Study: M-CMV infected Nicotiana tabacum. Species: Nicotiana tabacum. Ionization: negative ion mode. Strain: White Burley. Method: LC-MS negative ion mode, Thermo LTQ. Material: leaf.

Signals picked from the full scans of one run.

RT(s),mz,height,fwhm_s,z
41,343.1,2.1e3,4,-
41,615.1,2.1e3,3,-
41,658.0,2.0e3,3,-
41,731.8,1.8e3,4,-
41,583.0,1.8e3,5,-
41,351.0,1.7e3,8,-
41,414.0,1.7e3,3,-
41,563.9,1.5e3,5,-
41,720.1,1.4e3,3,-
41,388.0,4.8e3,4,-
41,409.0,4.7e3,2,-
41,144.2,4.3e3,2,-
41,113.1,3.7e3,4,-
41,116.2,3.6e3,2,-
41,481.9,2.0e3,4,-
41,839.8,1.9e3,5,-
41,776.0,1.7e3,5,-
41,543.9,1.6e3,3,-
41,664.1,1.5e3,4,-
41,430.1,1.5e3,5,-
42,272.0,3.5e3,7,-
42,427.1,2.5e3,3,-
42,174.2,2.1e3,4,-
42,402.0,1.9e3,3,-
42,476.0,1.7e3,2,-
42,466.0,1.7e3,5,-
42,528.9,1.6e3,3,-
42,310.1,1.2e3,7,-
42,281.0,3.0e3,4,-
42,491.1,2.8e3,5,-
42,498.0,1.9e3,4,-
42,483.9,1.7e3,2,-
42,526.7,1.6e3,5,-
42,605.9,1.6e3,5,-
42,771.0,1.4e3,4,-
42,443.9,1.3e3,4,-
42,587.1,1.2e3,4,-
42,602.0,1.1e3,5,-
43,219.0,5.8e3,19,-
43,175.1,5.6e3,4,-
